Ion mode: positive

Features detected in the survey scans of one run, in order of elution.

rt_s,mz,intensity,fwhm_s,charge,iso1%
411,143.961,1.2e1,5,-,-
411,117.962,1.0e1,5,-,-
411,115.967,2.5e1,13,-,-
412,241.886,1.8e1,6,-,-
412,201.007,1.0e1,5,-,-
412,110.523,6.1e0,8,-,-
412,139.022,3.0e0,5,-,-
413,137.963,4.1e0,3,-,-
414,145.934,1.6e1,5,-,-
414,223.991,9.1e0,4,-,-
415,139.990,1.4e1,4,-,-
415,111.983,2.2e1,3,-,-
416,169.979,2.4e1,6,-,-
416,154.991,1.9e1,5,-,-
416,143.961,1.2e1,2,-,-
416,149.959,5.6e0,3,-,-
416,270.909,4.1e0,5,-,-
417,112.962,1.6e1,4,-,-
417,114.975,1.3e1,13,-,-
418,599.312,3.5e1,7,-,-
418,110.018,2.5e1,5,-,-
418,125.966,6.7e0,3,-,-
418,370.833,4.1e0,4,-,-
418,417.252,3.0e0,4,-,-
418,158.006,1.6e1,7,-,-
418,102.093,9.7e0,4,-,-
419,111.523,1.5e1,21,-,-
420,100.512,2.2e1,6,-,-
422,100.955,3.0e0,3,-,-
423,185.990,4.1e0,4,-,-
423,145.958,1.3e1,8,-,-
423,140.965,9.1e0,5,-,-
424,467.291,4.1e0,6,-,-
424,117.933,7.1e0,4,-,-
424,147.968,6.1e0,9,-,-
424,101.012,4.1e0,4,-,-
425,156.992,1.0e1,8,-,-
425,149.959,9.1e0,8,-,-
426,147.973,8.1e0,3,-,-
426,176.989,5.1e0,4,-,-
426,140.998,6.8e0,9,-,-
426,101.510,3.0e0,3,-,-
427,130.007,6.1e0,4,-,-
428,213.146,9.1e0,4,-,-
428,424.148,7.1e0,6,-,-
428,764.313,5.1e0,5,-,-
428,115.965,1.7e1,6,-,-
429,266.065,4.1e1,7,-,-
429,528.154,1.9e1,4,-,-
429,130.011,9.1e0,5,-,-
429,149.951,8.1e0,3,-,-
430,196.138,8.7e0,5,-,-
430,241.890,1.1e1,3,-,-
431,100.509,1.9e1,22,-,-
431,156.972,1.6e1,4,-,-
431,557.157,7.1e0,4,-,-
432,147.970,4.1e0,5,-,-
432,169.977,2.1e1,7,-,-
433,142.961,7.6e0,4,-,-
433,241.887,1.5e1,4,-,-
434,138.993,5.1e0,4,-,-
434,112.019,4.1e1,7,-,-
434,117.964,1.5e1,3,-,-
434,112.522,6.0e0,4,-,-
434,127.966,4.1e0,4,-,-
435,154.998,2.4e1,4,-,-
435,139.993,1.7e1,4,-,-
435,124.960,9.0e0,3,-,-
435,102.094,8.1e0,3,-,-
435,148.979,4.1e0,4,-,-
436,171.997,2.3e1,5,-,-
436,115.968,1.7e1,5,-,-
436,102.089,7.1e0,6,-,-
436,164.004,3.0e0,4,-,-
437,114.968,1.1e1,4,-,-
437,102.008,7.1e0,7,-,-
437,124.964,5.1e0,4,-,-
437,140.993,1.0e1,5,-,-
438,281.046,3.0e0,4,-,-
438,110.022,2.6e1,4,-,-
438,114.972,1.1e1,5,-,-
438,110.958,3.0e0,5,-,-
439,139.983,2.3e1,4,-,-
439,126.955,5.1e0,3,-,-
439,306.874,3.0e0,4,-,-
439,275.896,7.1e0,4,-,-
439,254.909,4.1e0,8,-,-
440,156.975,2.1e1,4,-,-
440,143.963,1.7e1,8,-,-
440,112.961,1.4e1,9,-,-
441,110.020,3.0e1,22,-,-
442,101.015,3.0e0,6,-,-
442,145.931,1.4e1,5,-,-
442,112.516,6.1e0,10,-,-
443,184.982,2.0e1,4,-,-
444,159.966,1.7e1,3,-,-
444,171.993,1.6e1,6,-,-
444,117.938,1.2e1,5,-,-
445,102.092,8.8e0,4,-,-
445,126.957,8.1e0,4,-,-
445,113.011,5.1e0,3,-,-
445,208.950,5.1e0,4,-,-
445,313.263,4.1e0,4,-,-
446,159.972,1.4e1,4,-,-
446,303.883,1.0e1,7,-,-
446,199.988,6.1e0,5,-,-
447,111.983,2.6e1,8,-,-
447,153.956,3.0e0,3,-,-
448,171.996,1.9e1,12,-,-
448,182.978,2.7e1,13,-,-
450,165.127,1.8e1,5,-,-
450,143.956,1.4e1,4,-,-
450,115.966,2.0e1,9,-,-
451,147.119,2.2e1,9,-,-
451,100.509,2.0e1,13,-,-
451,154.996,2.0e1,4,-,-
451,113.015,9.2e0,11,-,-
451,285.061,7.1e0,5,-,-
452,179.140,7.3e0,5,-,-
453,426.182,1.5e1,3,-,-
453,613.308,1.4e1,3,-,-
453,123.123,5.1e0,4,-,-
454,149.137,4.1e1,5,-,-
454,140.992,9.9e0,5,-,-
454,100.012,6.9e0,6,-,-
455,612.310,1.6e1,6,-,-
455,177.130,2.7e1,9,-,-
455,196.143,1.6e1,10,-,-
455,158.006,1.2e1,6,-,-
456,388.165,9.1e0,4,-,-
456,112.517,7.1e0,5,-,-
457,126.975,6.1e0,4,-,-
457,154.990,2.4e1,4,-,-
457,201.010,1.2e1,5,-,-
458,114.964,7.1e0,3,-,-
458,125.965,5.9e0,4,-,-
458,601.325,2.9e1,4,-,-
458,184.991,1.5e1,5,-,-
459,121.108,1.1e1,7,-,-
459,147.122,8.1e0,3,-,-
459,137.133,2.6e1,6,-,-
459,156.976,1.3e1,2,-,-
459,105.069,1.0e1,4,-,-
459,467.284,7.9e0,7,-,-
460,133.105,2.0e1,6,-,-
460,159.974,1.4e1,6,-,-
460,109.103,7.1e0,5,-,-
460,111.084,6.1e0,4,-,-
461,180.151,3.7e1,8,-,-
461,119.088,2.1e1,4,-,-
461,105.073,1.1e1,3,-,-
461,102.095,8.1e0,4,-,-
461,119.084,1.8e1,7,-,-
462,139.992,1.9e1,6,-,-
462,130.011,8.1e0,5,-,-
462,114.968,7.1e0,4,-,-
463,143.967,9.1e0,8,-,-
463,228.128,5.1e0,4,-,-
464,182.984,2.4e1,5,-,-
464,100.012,8.1e0,5,-,-
464,102.016,7.1e0,4,-,-
465,227.129,2.1e1,3,-,-
466,243.883,5.1e0,4,-,-
466,180.147,1.9e1,2,-,-
466,111.521,1.3e1,12,-,-
466,139.026,8.1e0,5,-,-
467,154.999,3.4e1,5,-,-
467,171.992,1.7e1,5,-,-
467,112.958,1.1e1,6,-,-
467,159.971,1.8e1,5,-,-
468,199.987,8.1e0,5,-,-
468,101.510,8.1e0,5,-,-
468,178.997,5.1e0,3,-,-
468,143.964,1.4e1,7,-,-
468,145.962,9.1e0,5,-,-
468,112.520,8.1e0,5,-,-
469,182.984,2.6e1,10,-,-
470,169.983,2.2e1,7,-,-
470,111.525,1.3e1,4,-,-
470,139.989,2.0e1,5,-,-
470,113.015,6.1e0,10,-,-
471,115.966,2.4e1,13,-,-
471,102.129,6.1e0,5,-,-
471,147.969,6.2e0,7,-,-
472,639.262,2.8e1,2,-,-
472,113.019,6.4e0,7,-,-
472,603.364,6.1e0,4,-,-
472,283.247,2.2e1,5,-,-
472,153.981,5.1e0,4,-,-
473,532.305,1.1e1,4,-,-
473,679.274,2.2e1,10,-,-
473,159.966,1.9e1,7,-,-
474,301.258,4.0e1,7,-,-
474,112.514,6.1e0,4,-,-
474,143.043,6.1e0,5,-,-
475,485.303,7.1e0,4,-,-
475,685.253,5.1e0,4,-,-
476,111.984,2.7e1,24,-,-
476,139.991,2.2e1,11,-,-
476,551.296,7.1e0,4,-,-
476,101.072,4.1e0,9,-,-
476,640.254,1.0e1,5,-,-
476,130.008,9.1e0,3,-,-
477,115.969,2.0e1,5,-,-
477,153.128,4.1e0,3,-,-
479,158.002,1.5e1,2,-,-
479,283.244,1.4e1,3,-,-
479,301.252,2.9e1,5,-,-
479,607.313,8.8e0,5,-,-
480,111.518,1.6e1,5,-,-
480,115.967,2.3e1,3,-,-
480,683.275,4.1e0,5,-,-
480,286.895,4.1e0,7,-,-
481,158.007,1.4e1,2,-,-
481,236.941,8.1e0,4,-,-
481,147.970,6.1e0,4,-,-
482,169.976,1.8e1,4,-,-
482,576.223,5.8e0,4,-,-
482,101.010,5.1e0,3,-,-
482,101.508,4.1e0,6,-,-
482,154.994,3.0e1,7,-,-
482,303.887,1.5e1,5,-,-
482,112.523,1.4e1,3,-,-
482,114.967,9.9e0,3,-,-
482,102.012,9.1e0,7,-,-
482,127.971,6.1e0,8,-,-
483,111.522,2.6e1,11,-,-
483,241.886,2.4e1,15,-,-
483,110.517,5.1e0,6,-,-
483,100.510,2.3e1,13,-,-
483,115.971,1.7e1,4,-,-
483,201.015,1.1e1,12,-,-
483,190.936,6.0e0,5,-,-
484,201.010,1.4e1,3,-,-
484,142.968,7.2e0,3,-,-
484,242.885,6.1e0,6,-,-
484,274.856,3.0e0,3,-,-
484,256.930,5.6e0,5,-,-
484,178.990,4.1e0,7,-,-
485,449.289,6.1e0,3,-,-
485,143.964,2.2e1,6,-,-
486,140.994,1.6e1,7,-,-
486,337.277,5.1e0,3,-,-
486,146.985,3.0e0,5,-,-
487,111.983,2.7e1,6,-,-
487,184.987,1.8e1,5,-,-
487,102.095,7.1e0,3,-,-
487,112.516,6.1e0,5,-,-
487,113.017,9.0e0,7,-,-
487,283.252,3.0e0,3,-,-
488,139.994,2.3e1,7,-,-
488,130.009,7.1e0,3,-,-
488,147.966,6.3e0,3,-,-
488,184.984,2.1e1,3,-,-
488,171.996,2.0e1,16,-,-
488,114.970,1.2e1,7,-,-
489,159.960,1.2e1,3,-,-
489,154.992,3.3e1,3,-,-
489,182.990,2.4e1,5,-,-
489,143.959,1.7e1,5,-,-
490,137.966,6.1e0,3,-,-
490,204.967,5.1e0,3,-,-
490,101.012,4.1e0,3,-,-
491,169.980,1.5e1,4,-,-
491,102.094,6.1e0,4,-,-
491,140.968,7.3e0,4,-,-
492,111.984,2.6e1,6,-,-
492,172.957,4.1e0,5,-,-
493,159.966,1.2e1,3,-,-
493,142.969,8.1e0,4,-,-
493,100.016,7.1e0,7,-,-
493,149.031,5.1e0,5,-,-
494,111.523,1.4e1,4,-,-
494,176.974,8.4e0,5,-,-
494,241.884,1.7e1,4,-,-
495,199.993,1.3e1,3,-,-
495,112.968,1.3e1,7,-,-
496,110.019,3.1e1,13,-,-
496,141.003,1.2e1,6,-,-
496,126.959,7.1e0,7,-,-
496,185.996,4.9e0,3,-,-
496,117.962,1.1e1,3,-,-
496,131.968,7.1e0,7,-,-
497,102.013,6.1e0,6,-,-
497,182.985,2.6e1,7,-,-
498,154.990,3.7e1,5,-,-
498,228.198,3.3e1,9,-,-
498,201.010,1.3e1,6,-,-
498,111.980,2.1e1,6,-,-
499,147.963,8.1e0,3,-,-
500,158.009,1.3e1,6,-,-
500,211.168,5.1e0,5,-,-
500,117.965,7.1e0,4,-,-
501,115.965,2.3e1,6,-,-
501,158.009,1.3e1,6,-,-
501,102.091,7.5e0,9,-,-
501,241.887,2.9e1,3,-,-
501,159.966,1.8e1,8,-,-
501,140.993,1.1e1,4,-,-
502,111.985,2.4e1,4,-,-
502,101.508,6.1e0,4,-,-
502,101.961,3.0e0,4,-,-
503,169.983,2.2e1,10,-,-
504,143.963,1.5e1,5,-,-
504,101.512,6.1e0,3,-,-
505,111.521,2.0e1,14,-,-
505,228.198,1.2e1,3,-,-
505,110.516,6.1e0,3,-,-
506,140.998,1.8e1,4,-,-
506,100.013,7.1e0,10,-,-
507,182.989,2.2e1,5,-,-
507,112.516,1.5e1,7,-,-
508,184.987,2.0e1,4,-,-
508,102.096,9.1e0,4,-,-
508,117.960,8.2e0,4,-,-
508,111.985,2.8e1,13,-,-
509,139.994,2.3e1,6,-,-
509,321.899,4.1e0,5,-,-
509,154.995,3.0e1,4,-,-
510,169.980,2.8e1,9,-,-
510,114.965,1.1e1,2,-,-
510,158.006,1.8e1,8,-,-
511,147.966,8.7e0,4,-,-
511,109.519,3.0e0,7,-,-
512,241.887,2.7e1,4,-,-
512,117.951,1.1e1,3,-,-
512,153.005,5.1e0,7,-,-
512,171.150,3.0e0,3,-,-
513,128.041,3.0e0,5,-,-
513,117.933,8.1e0,2,-,-
514,171.993,2.0e1,10,-,-
514,159.964,1.7e1,3,-,-
514,156.966,9.8e0,7,-,-
514,117.956,5.1e0,3,-,-
514,213.901,4.1e0,3,-,-
514,109.023,4.1e0,5,-,-
514,112.960,1.6e1,12,-,-
514,140.967,6.1e0,3,-,-
514,110.519,3.0e0,4,-,-
515,201.004,1.2e1,3,-,-
515,112.521,1.1e1,7,-,-
515,102.094,8.1e0,7,-,-
515,100.015,7.1e0,6,-,-
515,110.977,3.0e0,4,-,-
515,169.982,1.7e1,5,-,-
515,142.992,8.8e0,4,-,-
515,101.008,5.1e0,3,-,-
516,184.985,1.7e1,4,-,-
516,113.015,1.3e1,6,-,-
516,149.957,7.3e0,7,-,-
516,147.973,5.6e0,3,-,-
516,101.965,5.1e0,6,-,-
518,154.997,2.6e1,6,-,-
518,100.010,1.2e1,4,-,-
518,102.012,8.1e0,5,-,-
518,156.978,2.0e1,5,-,-
518,114.972,1.2e1,6,-,-
518,153.991,8.5e0,4,-,-
519,115.968,2.9e1,12,-,-
519,158.002,1.4e1,6,-,-
520,159.969,1.8e1,4,-,-
520,145.931,1.6e1,8,-,-
520,109.023,4.1e0,4,-,-
521,131.972,3.0e0,4,-,-
521,111.523,2.3e1,21,-,-
521,169.977,2.0e1,6,-,-
521,282.913,1.0e1,9,-,-
522,111.986,1.9e1,3,-,-
522,102.097,8.1e0,4,-,-
522,130.005,7.1e0,5,-,-
522,129.949,4.1e0,5,-,-
522,151.992,3.0e0,5,-,-
523,113.020,7.9e0,6,-,-
523,178.983,3.0e0,5,-,-
523,112.960,1.7e1,5,-,-
523,144.972,5.1e0,5,-,-
524,115.965,2.8e1,2,-,-
524,113.015,1.2e1,5,-,-
525,147.967,5.1e0,4,-,-
525,139.991,2.8e1,8,-,-
525,208.949,4.1e0,4,-,-
526,115.968,2.3e1,15,-,-
526,101.007,5.1e0,5,-,-
526,332.875,3.0e0,5,-,-
527,169.982,2.0e1,4,-,-
527,169.977,1.8e1,6,-,-
527,165.984,1.0e1,6,-,-
528,111.983,2.8e1,9,-,-
528,145.933,1.8e1,5,-,-
528,147.972,6.1e0,5,-,-
528,282.230,3.5e0,4,-,-
528,131.964,3.0e0,5,-,-
528,100.014,8.1e0,4,-,-
528,195.993,4.1e0,4,-,-
529,143.961,2.0e1,11,-,-
529,127.973,8.1e0,6,-,-
529,103.958,4.1e0,4,-,-
529,259.898,9.1e0,3,-,-
529,102.128,4.1e0,3,-,-
530,182.980,2.9e1,3,-,-
